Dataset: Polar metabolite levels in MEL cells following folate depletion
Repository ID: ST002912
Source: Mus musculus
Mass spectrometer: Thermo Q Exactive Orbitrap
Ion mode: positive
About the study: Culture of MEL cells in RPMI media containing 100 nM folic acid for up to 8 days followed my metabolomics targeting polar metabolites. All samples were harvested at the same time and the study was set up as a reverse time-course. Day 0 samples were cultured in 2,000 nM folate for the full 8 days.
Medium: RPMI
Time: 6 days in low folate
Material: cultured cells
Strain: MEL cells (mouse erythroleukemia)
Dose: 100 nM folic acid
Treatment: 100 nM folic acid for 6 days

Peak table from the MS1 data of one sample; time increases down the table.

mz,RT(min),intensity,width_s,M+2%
308.136,9.61,2.3e5,11,-
272.043,9.61,2.2e5,11,-
91.058,9.61,2.1e5,9,-
253.065,9.61,1.7e5,12,-
450.104,9.61,1.6e5,7,-
159.149,9.61,1.5e5,11,-
348.044,9.61,1.0e5,7,-
461.016,9.61,8.8e4,7,-
113.023,9.65,5.9e5,20,-
308.270,9.65,4.6e5,8,-
308.240,9.65,4.3e5,10,-
291.640,9.65,3.7e5,15,-
668.140,9.65,2.9e5,9,-
307.908,9.65,2.5e5,10,-
308.130,9.65,2.3e5,11,-
115.039,9.65,1.7e5,14,-
265.104,9.65,8.4e4,14,-
514.089,9.66,7.2e4,9,-
377.087,9.68,7.5e5,27,-
568.053,9.68,4.4e5,23,-
370.005,9.68,4.2e5,6,-
291.064,9.68,3.5e5,10,-
264.107,9.68,2.9e5,11,-
333.076,9.68,2.8e5,9,-
142.032,9.68,2.7e5,11,-
250.093,9.68,2.1e5,18,-
326.108,9.68,2.1e5,9,-
406.114,9.68,2.0e5,14,-
144.065,9.68,1.9e5,14,-
391.182,9.68,1.4e5,4,-
491.112,9.68,1.3e5,5,-
89.107,9.68,1.3e5,11,-
482.107,9.70,4.0e5,11,-
282.081,9.70,2.8e5,8,-
162.022,9.72,7.5e5,14,-
77.022,9.72,6.6e5,14,-
506.092,9.72,5.4e5,9,-
76.020,9.72,5.2e5,16,-
162.076,9.72,5.1e5,16,-
384.114,9.72,3.4e5,11,-
519.178,9.72,2.3e5,11,-
173.092,9.72,2.3e5,9,-
290.079,9.72,2.2e5,16,-
282.063,9.72,1.4e5,5,-
466.099,9.74,7.7e4,9,-
522.070,9.76,4.6e5,10,-
309.129,9.76,2.9e5,9,-
256.013,9.76,2.9e5,11,-
545.129,9.76,2.5e5,11,-
477.113,9.76,2.2e5,9,-
346.037,9.76,1.9e5,5,-
507.114,9.76,1.4e5,9,-
508.110,9.78,4.4e5,11,-
522.093,9.78,1.1e5,7,-
538.071,9.78,6.8e4,9,-
382.074,9.78,5.6e4,7,-
263.054,9.80,4.8e5,12,-
362.038,9.80,4.3e5,7,-
307.942,9.80,4.2e5,5,-
346.061,9.80,3.1e5,7,-
402.143,9.80,2.5e5,11,-
407.115,9.80,2.2e5,5,-
426.046,9.80,1.8e5,7,-
345.077,9.81,2.1e5,9,-
400.081,9.81,1.1e5,16,-
382.087,9.81,7.7e4,18,-
493.091,9.83,5.2e5,7,-
431.118,9.83,3.6e5,9,-
367.095,9.83,3.3e5,7,-
494.160,9.83,2.7e5,9,-
420.318,9.83,2.1e5,16,-
529.112,9.85,9.8e4,14,-
536.165,9.85,5.5e4,179,-
132.054,9.87,5.1e5,14,-
480.113,9.87,4.5e5,10,-
71.073,9.87,4.2e5,14,-
421.111,9.87,4.2e5,9,-
516.126,9.87,4.1e5,9,-
493.152,9.87,3.5e5,11,-
351.032,9.87,2.8e5,7,-
500.149,9.87,2.5e5,9,-
470.144,9.87,2.4e5,7,-
254.019,9.87,2.4e5,7,-
264.055,9.87,2.2e5,11,-
445.072,9.87,2.1e5,11,-
464.135,9.89,6.6e4,11,-
395.161,9.91,5.1e5,10,-
211.056,9.91,4.7e5,11,-
353.096,9.91,3.1e5,12,-
319.079,9.91,2.0e5,7,-
509.092,9.91,1.9e5,7,-
369.072,9.91,1.7e5,7,-
427.106,9.93,4.7e5,14,-
264.047,9.93,3.7e5,20,-
103.058,9.95,6.5e5,16,-
446.068,9.95,5.9e5,16,-
148.000,9.95,5.8e5,16,-
263.049,9.95,5.4e5,8,-
318.084,9.95,2.9e5,11,-
378.124,9.95,1.6e5,5,-
278.086,9.95,1.5e5,7,-
482.197,9.96,6.0e4,14,-
405.198,9.96,5.6e4,16,-
814.146,9.98,5.7e5,11,-
279.159,9.98,2.7e5,255,-
535.121,9.98,1.7e5,9,-
284.032,9.98,1.7e5,7,-
286.113,9.98,1.4e5,11,-
280.114,9.98,1.3e5,7,-
337.017,9.98,1.3e5,7,-
256.075,9.98,1.2e5,7,-
347.063,9.98,1.1e5,5,-
368.056,9.98,1.1e5,7,-
369.094,9.98,1.1e5,7,-
345.105,10.00,7.0e5,10,-
298.039,10.02,7.1e5,18,-
132.066,10.02,4.0e5,27,-
130.159,10.02,4.0e5,241,-
351.041,10.02,3.4e5,11,-
199.021,10.02,2.7e5,14,-
194.066,10.02,2.5e5,21,-
303.067,10.02,2.3e5,9,-
285.119,10.02,1.4e5,14,-
319.044,10.02,1.4e5,11,-
297.588,10.02,1.3e5,11,-
374.096,10.02,1.3e5,9,-
519.179,10.02,1.3e5,17,-
391.018,10.02,9.8e4,16,-
306.075,10.02,9.3e4,16,-
447.071,10.02,9.1e4,16,-
300.202,10.02,8.8e4,7,-
402.143,10.02,8.6e4,7,-
531.138,10.02,7.7e4,7,-
74.024,10.06,7.6e5,11,-
179.048,10.06,3.5e5,11,-
115.123,10.06,2.9e5,51,-
266.087,10.06,2.9e5,10,-
102.128,10.06,2.5e5,176,-
219.097,10.06,2.5e5,9,-
172.116,10.06,2.5e5,252,-
814.237,10.06,2.4e5,16,-
302.084,10.06,1.5e5,7,-
305.029,10.06,1.4e5,9,-
178.043,10.06,1.4e5,11,-
348.024,10.06,1.4e5,9,-
383.039,10.06,1.4e5,7,-
441.138,10.06,1.3e5,14,-
291.069,10.06,1.3e5,7,-
323.002,10.06,1.2e5,7,-
76.021,10.06,1.2e5,14,-
297.043,10.06,1.1e5,25,-
274.068,10.06,1.0e5,7,-
409.183,10.06,1.0e5,7,-
289.248,10.06,8.0e4,11,-
280.118,10.06,7.9e4,9,-
350.072,10.06,7.3e4,7,-
306.129,10.06,7.0e4,7,-
300.645,10.06,6.8e4,5,-
355.116,10.06,6.5e4,5,-
386.192,10.06,6.3e4,16,-
376.016,10.06,6.2e4,7,-
365.996,10.06,5.8e4,7,-
88.076,10.10,4.2e5,115,-
184.088,10.10,3.7e5,9,-
119.090,10.10,3.0e5,534,-
281.062,10.10,2.8e5,23,-
491.032,10.10,2.7e5,15,-
184.155,10.10,2.6e5,14,-
114.091,10.10,2.5e5,60,-
89.107,10.10,2.5e5,20,-
197.041,10.10,2.4e5,9,-
226.180,10.10,2.4e5,232,-
213.018,10.10,2.4e5,9,-
611.099,10.10,2.1e5,21,-
309.129,10.10,2.0e5,16,-
87.092,10.10,1.9e5,11,-
613.158,10.10,1.6e5,11,-
289.051,10.10,1.4e5,7,-
332.046,10.10,1.2e5,10,-
90.091,10.10,1.2e5,174,-
420.332,10.10,1.1e5,40,-
291.130,10.10,9.1e4,11,-
326.071,10.10,8.6e4,16,-
460.269,10.10,8.2e4,7,-
263.087,10.10,8.1e4,7,-
341.027,10.10,8.0e4,9,-
296.258,10.10,7.7e4,7,-
506.014,10.10,7.3e4,11,-
262.139,10.10,7.1e4,9,-
408.367,10.10,6.8e4,7,-
464.120,10.10,6.5e4,11,-
416.373,10.10,6.4e4,7,-
339.090,10.10,6.3e4,9,-
420.162,10.10,6.2e4,7,-
494.094,10.10,6.2e4,7,-
354.040,10.10,6.2e4,7,-
302.995,10.10,6.2e4,7,-
384.116,10.10,6.0e4,7,-
375.198,10.10,5.8e4,7,-
490.176,10.10,5.8e4,16,-
290.123,10.10,5.6e4,7,-
271.103,10.12,2.2e5,13,-
468.016,10.12,1.6e5,14,-
450.005,10.14,4.8e5,10,17
450.019,10.14,3.9e5,13,-
190.107,10.14,3.8e5,169,-
522.136,10.14,3.3e5,11,-
746.551,10.14,3.3e5,14,-
360.150,10.14,2.8e5,14,-
302.063,10.14,1.8e5,18,-
238.092,10.14,1.7e5,11,-
170.096,10.14,1.6e5,536,-
284.053,10.14,1.6e5,13,-
256.013,10.14,1.5e5,21,-
746.468,10.14,1.4e5,11,-
266.115,10.14,1.2e5,7,-
353.120,10.14,1.2e5,107,-
263.002,10.14,1.2e5,23,-
328.125,10.14,1.2e5,7,-
365.105,10.14,1.1e5,9,-
105.110,10.14,8.5e4,27,-
345.140,10.14,7.8e4,7,-
352.055,10.14,7.3e4,14,-
283.059,10.14,7.0e4,7,-
394.079,10.14,6.3e4,7,-
444.308,10.14,6.3e4,71,-
352.321,10.14,6.0e4,7,-
416.213,10.14,6.0e4,7,-
335.063,10.14,5.8e4,7,-
272.112,10.14,5.5e4,7,-
361.051,10.17,5.0e5,11,-
310.112,10.17,3.9e5,14,-
249.063,10.17,3.1e5,14,-
282.118,10.17,2.1e5,18,-
234.108,10.17,1.4e5,14,-
741.125,10.17,1.3e5,14,-
415.042,10.17,1.2e5,9,-
511.097,10.17,8.4e4,9,-
492.035,10.17,7.5e4,14,-
544.118,10.17,7.4e4,9,-
375.040,10.17,7.4e4,16,-
378.071,10.17,6.8e4,14,-
377.026,10.17,6.0e4,7,-
340.055,10.17,6.0e4,7,-
326.196,10.17,5.8e4,7,-
424.363,10.17,5.4e4,7,-
256.094,10.21,3.1e5,23,-
112.050,10.21,1.8e5,25,-
250.092,10.21,1.5e5,14,-
431.072,10.21,1.3e5,11,-
327.008,10.21,1.1e5,299,-
393.290,10.21,9.1e4,287,-
532.384,10.21,7.6e4,38,-
330.263,10.21,7.2e4,62,-
364.137,10.21,5.6e4,7,-
136.062,10.25,3.9e5,46,-
292.102,10.25,2.2e5,16,-
158.154,10.25,2.1e5,540,-
428.179,10.25,1.9e5,11,-
895.362,10.25,1.3e5,11,-
946.148,10.25,1.1e5,9,-
300.084,10.25,1.1e5,9,-
252.144,10.25,8.8e4,7,-
337.041,10.25,8.8e4,11,-
456.201,10.25,6.8e4,11,-
279.093,10.25,6.3e4,7,-
308.185,10.25,6.2e4,7,-
448.363,10.25,5.2e4,7,-
422.036,10.29,7.6e5,11,-
405.009,10.29,6.6e5,11,-
205.082,10.29,6.6e5,14,-
166.071,10.29,6.1e5,16,-
755.141,10.29,4.4e5,16,-
144.066,10.29,3.5e5,21,-
168.065,10.29,3.2e5,16,-
340.027,10.29,3.0e5,31,-
399.250,10.29,2.9e5,186,-
240.108,10.29,2.3e5,16,-
572.067,10.29,2.0e5,11,-
325.043,10.29,1.8e5,17,-
181.083,10.29,1.7e5,18,-
653.145,10.29,1.6e5,11,-
172.072,10.29,1.3e5,18,-
239.148,10.29,1.2e5,370,-
708.512,10.29,1.1e5,90,-
791.153,10.29,1.0e5,14,-
664.460,10.29,7.9e4,14,-
488.358,10.29,6.8e4,30,-
254.175,10.29,6.6e4,7,-
322.017,10.29,5.9e4,11,-
275.135,10.29,5.2e4,7,-
274.092,10.33,2.6e5,13,-
646.041,10.33,1.7e5,16,-
637.135,10.33,1.4e5,14,-
126.055,10.33,1.2e5,18,-
171.005,10.36,2.9e5,11,-
652.052,10.36,2.6e5,21,-
148.055,10.36,2.0e5,9,-
868.136,10.36,1.7e5,14,-
482.405,10.36,5.8e4,91,-
332.156,10.38,1.4e5,15,-
191.066,10.40,6.6e5,11,-
242.042,10.40,1.1e5,9,-
212.212,10.40,9.0e4,48,-
217.191,10.40,7.3e4,41,-
143.040,10.40,6.9e4,23,-
274.257,10.40,6.5e4,9,-
359.118,10.40,6.5e4,7,-
308.062,10.40,5.1e4,18,-
282.035,10.42,2.7e5,10,-
276.119,10.44,7.1e5,22,-
365.112,10.44,4.6e5,14,2
258.662,10.44,1.6e5,30,-
229.199,10.44,1.1e5,227,-
284.085,10.44,8.5e4,13,-
246.133,10.44,8.3e4,39,-
102.091,10.44,6.0e4,11,-
358.201,10.44,5.7e4,16,-
256.075,10.44,5.5e4,11,-
346.047,10.48,1.9e5,15,-
387.094,10.48,1.7e5,13,-
401.060,10.48,1.1e5,13,-
140.126,10.48,6.0e4,39,-
185.092,10.48,5.4e4,9,-
308.109,10.48,5.2e4,44,-
156.150,10.48,5.1e4,37,-
492.008,10.52,1.9e5,13,-
307.161,10.52,1.3e5,15,-
245.038,10.52,1.2e5,12,-
235.056,10.52,8.1e4,16,-
262.151,10.52,7.9e4,12,-
232.093,10.52,7.4e4,25,-
124.041,10.52,6.8e4,18,-
245.233,10.52,6.4e4,14,-
442.185,10.52,6.1e4,13,-
254.175,10.52,6.0e4,12,-
493.108,10.52,5.9e4,12,-
290.269,10.52,5.9e4,174,-
238.092,10.52,5.7e4,28,-
116.053,10.52,5.7e4,35,-
358.980,10.52,5.2e4,32,-
431.384,10.54,1.5e5,168,-
297.084,10.54,1.2e5,13,-
347.167,10.54,1.0e5,12,-
249.045,10.56,6.5e5,12,9
194.118,10.56,2.9e5,521,-
137.046,10.56,2.7e5,14,-
235.092,10.56,2.4e5,21,-
210.061,10.56,2.1e5,30,-
436.342,10.56,2.0e5,168,-
371.036,10.56,1.5e5,12,-
204.134,10.56,1.5e5,16,-
255.008,10.56,1.4e5,16,-
231.026,10.56,1.3e5,16,-
234.077,10.56,1.2e5,21,-
298.079,10.56,1.1e5,18,-
513.977,10.56,1.0e5,14,-
263.013,10.56,1.0e5,10,-
324.216,10.56,9.7e4,268,-
285.199,10.56,9.6e4,55,-
129.139,10.56,8.0e4,14,-
251.034,10.56,7.5e4,14,-
156.987,10.56,7.5e4,14,-
275.171,10.56,7.1e4,13,-
233.027,10.56,7.0e4,14,-
236.998,10.56,7.0e4,14,-
286.117,10.56,6.7e4,39,-
171.185,10.56,6.3e4,32,-
278.987,10.56,6.3e4,8,-
438.379,10.56,6.2e4,148,-
303.177,10.56,6.0e4,14,-
259.164,10.56,5.2e4,25,-
214.032,10.56,5.2e4,14,-
232.140,10.59,3.1e5,14,-
187.071,10.59,1.9e5,14,-
288.071,10.59,1.8e5,15,-
289.161,10.59,1.3e5,10,-
261.155,10.59,1.3e5,12,-
224.018,10.59,8.2e4,9,-
174.998,10.59,6.8e4,12,-
271.027,10.59,6.7e4,10,-
232.043,10.59,6.4e4,16,-
208.044,10.63,1.8e5,14,-
142.026,10.63,1.7e5,16,-
618.324,10.63,1.2e5,21,-
148.097,10.63,7.7e4,231,-
164.067,10.63,6.8e4,37,-
304.161,10.63,6.7e4,10,-
203.183,10.63,5.4e4,37,-
114.055,10.63,5.4e4,30,-
237.108,10.67,5.1e5,48,-
186.062,10.67,2.6e5,16,-
273.253,10.67,2.6e5,266,-
124.087,10.67,1.3e5,259,-
617.697,10.67,1.2e5,9,-
253.008,10.67,9.9e4,16,-
97.028,10.67,9.8e4,16,-
213.016,10.67,9.2e4,16,-
141.041,10.67,8.8e4,18,-
329.156,10.67,7.3e4,16,-
